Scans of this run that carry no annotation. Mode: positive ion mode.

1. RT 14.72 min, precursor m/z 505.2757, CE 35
243.1192 100
226.0239 98
488.4145 61
225.1039 36
487.3537 35
263.0536 31
209.1313 28
244.2430 21
479.9177 18
391.4469 12
495.9383 11
470.3046 10
469.3577 10
418.8146 10
483.0398 9
375.2912 7
198.0244 7
340.1780 6
456.0847 5
184.1239 5
323.2297 5
420.4871 5
493.2318 5
358.1635 5
273.0680 5
208.1240 5
191.1451 5
432.4408 5

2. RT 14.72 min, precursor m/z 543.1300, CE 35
358.2932 100
526.2923 53
396.1260 40
525.3015 37
430.2491 30
524.3734 24
454.3218 24
342.2075 22
498.4350 21
508.2742 17
331.2318 16
413.1323 14
533.9850 12
437.1410 11
340.2698 10
227.1558 10
244.1945 8
343.1475 7
444.0351 7
480.2651 7
368.1654 6
405.1508 6
426.1115 5
521.1019 5
397.2131 5
411.2343 5
391.2749 5
182.9721 5

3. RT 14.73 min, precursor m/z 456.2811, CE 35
244.1143 100

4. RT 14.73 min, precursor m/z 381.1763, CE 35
249.0198 100
221.0825 14
363.0914 8
261.1285 5
362.2214 4

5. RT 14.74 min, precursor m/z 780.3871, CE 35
437.3378 100
762.4703 38
554.3054 11
675.4188 10
744.4285 10
419.3845 5
536.4210 5

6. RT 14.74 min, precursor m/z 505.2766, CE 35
243.1495 100
226.0615 86
488.3009 52
263.1775 47
487.2607 37
225.1354 34
209.1286 32
244.0990 14
486.3603 13
470.3504 10
198.0086 9
358.1950 9
469.2297 8
391.3776 6
320.1975 5
208.1080 5
496.3991 5
340.2616 5
357.1517 4

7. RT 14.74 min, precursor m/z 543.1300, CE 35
358.2878 100
526.3226 40
430.3329 40
525.3514 39
396.3141 33
454.2560 28
498.4764 21
331.1890 19
340.1682 18
508.2017 12
524.3812 10
342.3425 10
437.1619 9
315.2903 9
507.2435 8
397.3325 8
472.3528 7
310.3693 7
367.8347 7
411.1925 6
428.5049 6
298.0923 6
244.2731 6
533.9453 5
313.1476 5
412.4418 5
426.3096 5
311.9719 5

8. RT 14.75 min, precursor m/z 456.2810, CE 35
244.1106 100

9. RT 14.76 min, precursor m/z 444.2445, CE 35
426.2160 100
427.1889 60
203.1537 56
242.1198 39
214.1754 9
435.2909 8
224.1030 5

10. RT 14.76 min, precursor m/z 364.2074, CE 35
346.2646 100
354.7796 46
233.0496 44
215.0617 22
328.1165 17
263.2917 14
300.2065 12
199.1317 11
293.3047 10
265.2423 10
342.3763 10
309.3234 9
340.7433 8
166.0897 7
248.8917 7
229.1509 6
245.1173 6
345.3564 5
224.2845 5
334.7635 5
305.1084 5
320.3515 5
332.6597 4

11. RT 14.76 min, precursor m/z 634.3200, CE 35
244.0865 100
358.2160 54
617.4127 36
532.1675 22
616.3511 19
391.2271 13
615.5392 10
340.1567 10
341.1607 10
488.2985 8
324.1947 4
599.2974 4

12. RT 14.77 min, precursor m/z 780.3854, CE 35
437.3441 100
762.4392 28
536.3329 18
744.3905 9
243.1824 9
675.2358 5
554.3723 5
419.3132 4

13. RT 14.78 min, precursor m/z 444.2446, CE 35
426.2459 100
427.1672 63
203.1220 58
242.0356 41
214.1635 8
435.3285 7
245.1108 6
244.0948 4
224.0982 4

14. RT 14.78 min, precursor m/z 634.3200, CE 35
244.1997 100
358.2734 50
617.3087 40
616.2081 27
532.1814 25
391.1996 16
341.1476 13
535.2768 6
324.1753 5
488.2343 5
403.2892 4

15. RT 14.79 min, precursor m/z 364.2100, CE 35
346.1733 100
354.8447 68
232.9754 67
328.1973 49
335.1602 42
215.0888 40
337.8309 30
347.0167 25
166.0103 23
300.1944 21
147.9123 18
199.1825 15
277.1367 15
235.0414 15
249.1651 14
318.1488 14
340.7202 13
345.4180 12
333.2778 12
342.1543 10
319.3954 9
339.0874 9
263.3194 9
241.7811 8
317.1432 8
264.9425 6
206.1033 6
349.8080 6

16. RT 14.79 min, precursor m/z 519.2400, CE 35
501.2969 100
483.3722 60
484.1143 54
456.2395 40
502.2754 36
370.1322 26
371.1680 17
388.1613 14
409.9296 10
455.2238 8
509.8204 8
474.2917 6

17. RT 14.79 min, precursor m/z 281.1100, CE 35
119.9411 100
263.0648 15

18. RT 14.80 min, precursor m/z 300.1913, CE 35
187.1252 100
211.0927 72
183.0527 11

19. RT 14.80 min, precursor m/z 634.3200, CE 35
244.2165 100
358.2137 54
617.2769 46
532.2244 23
616.2652 21
391.1735 18
340.2169 11
341.2604 10
615.2468 9
488.4274 9
324.1858 5
227.1784 5
599.4068 4

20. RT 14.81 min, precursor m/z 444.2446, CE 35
426.2874 100
203.1389 51
427.2346 50
242.0860 36
214.1415 9
245.2534 8
435.4029 5

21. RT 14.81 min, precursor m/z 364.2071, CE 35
346.2604 100
354.9612 50
232.9975 44
165.8962 28
328.1548 19
215.2096 19
336.2625 17
306.7381 16
318.0468 15
229.1611 14
355.9818 13
329.2097 12
271.2828 12
341.7508 12
304.3267 11
275.0255 11
249.0201 11
171.1275 11
320.0018 11
300.2144 10
263.1788 10
332.1779 8
244.0255 7
284.7955 7
276.2381 7
202.0799 7
350.0119 6
340.3322 6

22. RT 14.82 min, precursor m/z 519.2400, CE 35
501.3074 100
484.2666 54
483.2909 50
456.2057 46
502.2993 30
370.1233 27
388.0818 15
409.9393 14
371.1622 13
455.1470 7
509.9969 6
466.2604 5
474.3754 5
246.1421 4
438.1535 4

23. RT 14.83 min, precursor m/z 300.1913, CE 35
187.0500 100
210.9885 79
183.0891 11

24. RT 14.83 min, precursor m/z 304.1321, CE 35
154.8826 100
286.0931 36
126.9737 22
175.0602 18
287.2056 18
215.1021 17
150.0090 11
257.9487 10
247.1812 7
268.0351 7

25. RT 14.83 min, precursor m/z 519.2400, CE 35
501.2089 100
484.1615 56
483.3006 49
456.1630 34
502.2239 32
370.1392 23
371.1180 10
388.2087 10
409.9003 9
509.9611 8
474.3475 7
455.4157 5
465.9843 5
246.2143 5

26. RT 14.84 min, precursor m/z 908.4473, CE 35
437.2474 100
890.4756 53
803.4388 22
419.3082 7
536.5258 7
891.5775 6
872.3929 5
472.3472 5
765.4760 4

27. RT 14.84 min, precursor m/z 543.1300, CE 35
358.2675 100
396.2363 39
430.3497 28
525.2381 28
526.3572 26
454.3077 20
533.7856 14
498.4542 13
508.4662 12
524.2897 11
331.2742 11
429.7484 11
340.3527 10
534.8377 9
310.2257 8
227.0943 7
226.1501 7
315.0844 6
437.3463 6
413.0127 6
472.3238 6
481.0607 6
434.3862 5
211.0418 5
411.3057 4
359.1440 4
395.0859 4

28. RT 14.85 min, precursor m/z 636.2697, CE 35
325.0384 100
486.9609 54
618.3367 29
244.1617 24
324.3620 24
245.2178 17
617.3049 14
358.2942 12
486.3400 10
359.2313 10
343.0535 9
504.8775 9
270.8236 7
533.2305 6
342.3582 6
619.4485 5
600.2426 5
392.3049 5
489.2343 4

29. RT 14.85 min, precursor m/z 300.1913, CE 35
187.0732 100
211.1102 72
183.0824 13

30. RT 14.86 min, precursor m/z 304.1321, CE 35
154.9683 100
286.0689 35
127.0143 20
174.9886 20
287.0848 19
215.1152 16
257.9664 9
149.9204 8
268.0793 7
247.1399 6

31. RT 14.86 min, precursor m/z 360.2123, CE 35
213.2143 100
343.1510 52
229.0354 33
324.8358 25
185.1720 19
342.0661 19
228.0887 9
147.9230 8
326.1867 4

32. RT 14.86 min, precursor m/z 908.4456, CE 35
437.3082 100
890.3833 63
803.5207 22
872.5475 12
536.3605 10
419.1997 6
708.2485 5
891.6351 5
355.1658 4

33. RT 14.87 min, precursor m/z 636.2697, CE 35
324.8773 100
486.8677 59
618.3405 28
244.2094 22
358.1290 14
617.3478 13
245.2440 12
359.1828 9
505.1248 8
619.2211 7
288.8537 6
533.2222 6
489.5682 6
343.1537 5
306.9711 5
341.1956 5
599.3683 4

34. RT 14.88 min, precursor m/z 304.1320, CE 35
154.8967 100
286.0812 44
127.0459 21
175.0724 21
215.0247 19
287.1028 17
150.0096 7
229.0807 6
103.9634 5
268.1490 4
259.0452 4
247.2186 4

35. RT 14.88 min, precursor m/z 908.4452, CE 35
437.3220 100
890.4452 44
803.4611 18
872.6397 8
419.2421 8
536.3734 7
891.5372 6
765.4573 6

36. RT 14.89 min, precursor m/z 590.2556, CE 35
444.3331 100
573.3402 84
572.4445 58
276.1599 53
258.1339 46
315.1496 40
571.4507 39
556.2385 39
458.3223 32
240.1820 17
555.2883 17
443.6664 15
298.2235 15
427.2411 13
425.3746 12
223.0364 10
554.2673 10
553.5377 8
416.3173 8
476.4086 8
459.2310 8
377.2106 7
484.5270 6
475.4062 6
474.2357 6
241.0458 6
418.8790 6
441.1719 6

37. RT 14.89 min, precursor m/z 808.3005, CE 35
790.3550 100
789.3702 99
693.1499 36
304.1575 33
771.4200 27
363.3752 18
689.7431 18
736.6106 17
547.3459 17
693.7985 17
764.5454 17
763.1411 17
621.4020 15
798.6805 15
537.4744 14
595.3461 14
721.5344 14
644.4607 14
793.6429 14
646.0486 14
574.3071 13
532.3646 13
625.1846 13
724.2491 12
508.3333 12
491.1142 12
743.4726 12
563.5859 11

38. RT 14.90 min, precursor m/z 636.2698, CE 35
324.8111 100
486.8978 56
618.3489 13
244.1149 10
245.1249 9
617.4041 9
359.3161 8
619.2789 8
358.2316 5
342.9974 5
625.2396 5

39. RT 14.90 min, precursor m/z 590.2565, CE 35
444.1569 100
573.3414 88
572.3265 54
276.1357 47
315.0894 43
258.0802 34
458.2950 21
298.2089 20
555.3109 20
571.2811 19
556.2662 15
427.1411 11
240.1042 9
241.1285 8
554.3555 8
459.3325 8
476.3390 7
580.9581 5
545.8472 5
544.4395 5
474.3814 5
457.5413 4
527.9686 4
426.3361 4
440.6888 4

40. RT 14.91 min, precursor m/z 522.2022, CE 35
488.1866 100
505.3873 80
487.5062 66
506.1879 60
325.0638 24
504.5353 22
513.6973 20
514.4008 20
325.9122 17
435.3263 15
343.8840 14
470.3429 11
469.3082 11
341.7253 11
374.2188 8
489.2659 8
244.0840 8
436.3869 8
447.2303 7
294.2405 7
261.0328 7
376.0295 7
412.4270 6
338.4186 6
357.2430 6
430.4496 5
515.0262 5
332.1581 5

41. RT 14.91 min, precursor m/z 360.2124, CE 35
212.9307 100
343.2865 38
229.0211 25
324.8398 24
342.2918 20
185.0073 16
228.1768 10
148.0355 6
162.8571 6

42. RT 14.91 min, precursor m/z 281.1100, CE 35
120.0460 100
263.0802 13

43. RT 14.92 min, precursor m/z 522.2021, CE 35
504.7781 100
487.0345 89
324.9995 34
486.3670 28
503.2927 19
342.8935 15
373.2321 8
485.3378 6
324.3172 6
512.5798 5

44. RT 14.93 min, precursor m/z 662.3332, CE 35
644.3734 100
436.1983 79
645.3161 47
557.2332 40
418.2082 26
627.2537 26
443.1836 25
476.1887 20
539.3060 19
626.3258 16
643.6514 15
419.2654 14
400.2036 12
540.3917 10
425.2340 9
401.2767 8
522.2615 8
331.1787 7
532.2774 7
512.0449 7
515.2878 6
529.2929 6
609.3292 6
475.1618 5
549.5156 5
547.5618 5
513.3372 4
514.3390 4

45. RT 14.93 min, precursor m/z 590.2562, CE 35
444.3084 100
573.3542 78
572.3498 61
258.0486 50
276.1121 44
315.1791 43
458.2625 33
556.3265 24
571.3168 21
555.3036 20
298.1861 19
554.1646 12
222.9697 11
427.2154 9
241.1173 9
410.1899 9
459.2570 7
581.5667 5
474.3998 5
426.4229 5
475.3399 4

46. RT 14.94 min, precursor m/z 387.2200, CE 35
203.0281 100
369.3300 32
272.0073 27
254.1393 27
288.1755 20
187.0389 19
378.1804 10
270.2068 9
215.1373 6
379.0195 6

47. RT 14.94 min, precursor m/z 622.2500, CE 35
324.8601 100
486.8173 57
604.3660 56
528.2698 29
603.4454 28
474.9261 17
378.3065 17
377.0782 14
529.1476 13
557.0565 11
418.3933 10
605.0460 10
548.7037 10
506.3637 9
585.2538 8
428.1404 8
448.4747 7
586.2767 7
498.9540 7
379.2682 7
342.6915 7
300.0731 7
246.0211 7
569.8537 7
504.3724 7
245.1669 6
469.2055 6
373.4405 6

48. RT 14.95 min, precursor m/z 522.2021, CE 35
486.8920 100
504.9066 85
324.8558 40
503.3450 29
504.2198 25
486.2600 23
342.8177 17
485.2184 11
512.3062 10
373.1717 7
375.2405 6
340.1969 6
371.1627 5
458.1977 5

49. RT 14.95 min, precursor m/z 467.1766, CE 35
449.2603 100
320.1425 46
431.1964 40
403.1556 16
302.0036 10
263.1305 9
205.0351 8
217.1891 6
385.1739 5
457.8518 5

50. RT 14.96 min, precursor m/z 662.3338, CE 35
644.3217 100
436.2759 46
645.4318 33
557.2632 27
476.3358 20
418.1987 19
443.2739 17
627.3980 17
419.2396 13
539.2568 12
626.3300 12
549.2227 10
425.2841 9
540.3312 7
331.1689 6
400.1204 6
522.1844 6
435.6611 6
514.2235 5
530.3508 5
330.1517 5
512.2075 4
401.1926 4
313.0817 4

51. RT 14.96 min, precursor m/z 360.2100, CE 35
213.1280 100
343.0755 49
342.0370 30
325.0505 28
229.1229 26
185.1188 14
211.9928 7
148.0574 7
324.3361 7
350.8639 6
227.0735 5
326.1828 4

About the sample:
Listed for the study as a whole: food metagenome, blank sample
Instrument: LTQ-FT (Thermo Fisher Scientific)
Sample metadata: organism: food metagenome; food: Natto
Study: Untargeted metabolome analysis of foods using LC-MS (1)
